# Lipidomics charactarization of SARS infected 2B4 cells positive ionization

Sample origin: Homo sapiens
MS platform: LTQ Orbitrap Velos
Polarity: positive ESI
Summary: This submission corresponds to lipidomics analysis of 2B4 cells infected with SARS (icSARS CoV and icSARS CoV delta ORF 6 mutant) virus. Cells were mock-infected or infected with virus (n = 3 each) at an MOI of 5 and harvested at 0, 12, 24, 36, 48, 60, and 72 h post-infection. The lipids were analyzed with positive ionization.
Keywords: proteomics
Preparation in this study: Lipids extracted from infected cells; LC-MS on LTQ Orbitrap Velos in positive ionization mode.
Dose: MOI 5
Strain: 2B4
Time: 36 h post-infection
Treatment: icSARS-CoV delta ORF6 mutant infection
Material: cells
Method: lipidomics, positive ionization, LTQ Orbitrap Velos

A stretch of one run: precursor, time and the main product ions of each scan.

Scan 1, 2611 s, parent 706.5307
strong (>30%): 184.0307
medium (5-30%): 184.9632 266.2614

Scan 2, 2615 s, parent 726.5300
strong (>30%): 364.2663 365.2587 366.2587 390.2716 585.5662 708.5649
medium (5-30%): 337.2489 361.2739 362.2880 363.2802
weak (<5%): 546.5558 667.4986

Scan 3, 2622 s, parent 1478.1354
strong (>30%): 718.6648 760.6610
medium (5-30%): 692.7468 717.7642 732.6483 734.6470 744.6736 761.6791 774.6646 786.6864 943.7424 1419.2617
weak (<5%): 716.6998 762.6614 901.8131

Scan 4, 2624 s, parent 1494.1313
strong (>30%): 734.6470 760.6501
medium (5-30%): 748.6718 774.6691 917.7709 943.7015 1435.2758
weak (<5%): 733.7866 761.6792

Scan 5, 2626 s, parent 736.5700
strong (>30%): 184.0271
medium (5-30%): 185.0057 186.0111

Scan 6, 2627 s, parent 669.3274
strong (>30%): 295.2366 652.2432
medium (5-30%): 277.2111 339.9451
weak (<5%): 544.4906 613.3567

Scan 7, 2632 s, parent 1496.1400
strong (>30%): 734.6396 735.6241 736.6226 760.6558 761.6366 762.6591
medium (5-30%): 748.6998 749.6520 750.6857 774.6492 775.6448 776.6443 918.7716 944.6627 1437.1794
weak (<5%): 917.6577 919.6924 943.7783 945.7815

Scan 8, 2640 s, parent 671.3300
strong (>30%): 295.2463 654.2692
medium (5-30%): 296.2711 297.2480 340.0028 341.0552 341.9970
weak (<5%): 277.2513 279.3396 652.8432

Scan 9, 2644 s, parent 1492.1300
strong (>30%): 732.6180 760.6224
medium (5-30%): 706.6213 731.6578 734.6790 746.6478 758.6912 761.6786 774.6274 786.5659 915.7095 943.7579 1433.2479
weak (<5%): 705.7087 730.6025 762.7418 787.6960 800.6997 944.7048 969.6207 970.7313

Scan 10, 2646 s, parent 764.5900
strong (>30%): 184.0160 185.0196 186.0163 623.5538
medium (5-30%): 187.0344 378.2932 609.5642 705.6102
weak (<5%): 379.3152 380.2539 721.5516 746.5793

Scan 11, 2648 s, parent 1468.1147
strong (>30%): 734.6216
medium (5-30%): 706.6211 707.6168 708.6486 733.7983 735.6280 748.7322 760.6622 761.6483 762.6375 917.7092 1409.2240
weak (<5%): 720.5905 721.6886 732.7191 775.6833 944.7899 945.8065

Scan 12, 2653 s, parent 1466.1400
strong (>30%): 706.5980 760.5928
medium (5-30%): 705.6011 720.6114 732.6171 734.6599 761.5981 774.6392 943.6998 944.6968 1407.0991
weak (<5%): 704.6992 707.5272 718.6396 746.6038 748.5997 762.6761 775.7498 889.6571

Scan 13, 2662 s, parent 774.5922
strong (>30%): 184.0077 390.2698
medium (5-30%): 198.0292 385.2575 731.5426 756.5582
weak (<5%): 185.0100 633.5613 650.5724 730.5164

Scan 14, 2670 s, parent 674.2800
strong (>30%): 364.2273
medium (5-30%): 311.1989 656.5367
weak (<5%): 336.1895 390.3242 657.4167

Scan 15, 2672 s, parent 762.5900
strong (>30%): 184.0403
medium (5-30%): 185.0158 186.0551 378.2839
weak (<5%): 385.2770

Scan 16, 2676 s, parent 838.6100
strong (>30%): 184.0074 653.5855
medium (5-30%): 184.9996
weak (<5%): 185.9955

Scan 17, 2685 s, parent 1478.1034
strong (>30%): 718.6216 760.6826
medium (5-30%): 692.6182 717.8240 732.6509 734.7217 744.7034 761.6370 774.7144 786.6633 943.7228 1419.1826
weak (<5%): 716.7714 719.9071 758.8091 772.6923 803.7006 901.8448 969.6294

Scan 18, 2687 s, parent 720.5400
strong (>30%): 579.5675
medium (5-30%): 184.0369 577.5886 578.6253
weak (<5%): 185.0304 580.3257

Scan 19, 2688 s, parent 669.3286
strong (>30%): 295.2516 652.2783
medium (5-30%): 277.2576 340.0063
weak (<5%): 650.9114

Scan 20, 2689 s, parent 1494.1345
strong (>30%): 734.6103 760.6284
medium (5-30%): 732.6726 733.6700 748.7114 761.6245 774.6372 917.6924 943.7620 1435.1002
weak (<5%): 735.4159 747.8225 762.7209

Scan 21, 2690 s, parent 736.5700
strong (>30%): 184.0145
medium (5-30%): 185.0170 186.0194 378.2623
weak (<5%): 376.3346 718.5080

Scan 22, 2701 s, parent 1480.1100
strong (>30%): 718.6577 719.6637 720.6534 732.6176 734.7094 746.6342 760.6147 761.6525 762.6322 774.7495
medium (5-30%): 692.7200 693.6927 706.7192 733.7535 745.7916 748.5847 775.6816 776.7694 787.7623 788.6471 903.6749 931.7350 944.7714 945.8882 1421.1615
weak (<5%): 694.7039 717.6549 721.3528 735.6924 744.6780 749.7557 786.6847 805.7784 917.6565 943.9540 958.7926

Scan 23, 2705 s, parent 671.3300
strong (>30%): 295.2736 654.2991
medium (5-30%): 296.3374 297.2902 339.9736 341.0862 341.9964 652.8582 653.6368
weak (<5%): 181.1787 277.2797 278.2791 614.7647 615.4994 655.0233

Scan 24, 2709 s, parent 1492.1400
strong (>30%): 732.6042 760.6113
medium (5-30%): 706.5772 734.6742 746.6151 758.5884 774.6532 786.6366 915.6478 943.8042 1433.1565
weak (<5%): 731.8667 733.5944 761.6648 787.6771 800.6544 969.6956

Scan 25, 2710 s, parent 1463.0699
strong (>30%): 703.6553 760.6999 943.6409
medium (5-30%): 718.7435 732.6393 744.7463 745.6956 771.8137 774.6396 941.8169
weak (<5%): 577.5822 603.6702 604.6097 692.6958 693.5990 704.4289 705.7254 707.6841 719.6948 731.7249 733.5325 747.7032 758.7645 759.6118 772.6014 788.5891 886.6661

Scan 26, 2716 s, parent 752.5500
strong (>30%): 390.2781 392.2810 393.2843 394.2841 611.5602 734.5533
medium (5-30%): 359.2501 360.2525 361.2571 363.2759 364.2542 365.2562 366.2629 387.2968 388.2881 389.3080 391.2686
weak (<5%): 362.2703 735.1703

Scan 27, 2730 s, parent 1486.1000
strong (>30%): 718.6637 768.6510 794.6525
medium (5-30%): 307.9962 692.5690 706.7631 715.5812 716.7034 730.8545 732.5933 738.9074 742.7783 744.5972 751.8311 758.8769 770.6954 771.6916 780.4772 781.9436 782.7623 783.7016 784.4403 793.6846 795.5935 796.8082 808.7865 867.6920 875.5837 882.7610 892.6865 898.6638 933.2417 939.7593 965.6992 966.9592 1427.2550

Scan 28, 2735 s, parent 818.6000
strong (>30%): 184.0192 677.5889
medium (5-30%): 550.3564 633.6086 758.5763 759.5759
weak (<5%): 552.3564 676.8273

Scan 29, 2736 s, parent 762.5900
strong (>30%): 184.0402
medium (5-30%): 185.0409 186.0292
weak (<5%): 378.2844

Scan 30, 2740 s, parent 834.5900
strong (>30%): 184.0130
medium (5-30%): 649.5593 774.6417 775.5767
weak (<5%): 651.5802 747.5654 776.5387

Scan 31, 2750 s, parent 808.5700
strong (>30%): 184.0102 749.5323
medium (5-30%): 625.5582 653.6059

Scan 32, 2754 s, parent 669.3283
strong (>30%): 295.2681 652.2629
medium (5-30%): 277.2764 339.9838 613.5591
weak (<5%): 544.6732 557.4442 650.8544

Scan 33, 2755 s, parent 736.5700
strong (>30%): 184.0720
medium (5-30%): 185.0756 186.0762
weak (<5%): 124.9987

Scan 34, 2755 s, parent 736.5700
strong (>30%): 184.0218 185.0143
medium (5-30%): 186.0267 378.3239
weak (<5%): 359.2529 718.6619

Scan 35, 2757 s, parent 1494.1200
strong (>30%): 734.6186 760.6451
medium (5-30%): 733.6202 748.6296 761.6561 762.6562 774.7033 943.6803 944.7515 1435.1521
weak (<5%): 732.6442 917.6705

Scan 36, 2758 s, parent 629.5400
strong (>30%): 341.2993 342.3121 343.3195
medium (5-30%): 270.2073 345.2560
weak (<5%): 203.1554 204.1570 269.2195 271.2376 289.2469 611.5008

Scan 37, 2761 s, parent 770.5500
strong (>30%): 629.5648
medium (5-30%): 184.0436 627.6399 628.6339
weak (<5%): 630.5164

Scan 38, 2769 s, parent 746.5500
strong (>30%): 184.0269 605.5766
medium (5-30%): 185.0158 603.5741 604.6193 703.4975
weak (<5%): 186.0233 606.2844

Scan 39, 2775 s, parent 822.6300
strong (>30%): 184.0260
medium (5-30%): 185.0022 639.6176 681.5982 763.5684
weak (<5%): 186.0129 637.6530

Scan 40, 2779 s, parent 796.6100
strong (>30%): 184.0157 655.5938
medium (5-30%): 184.9502 653.6184 654.6312 737.5554
weak (<5%): 613.6084 656.3085
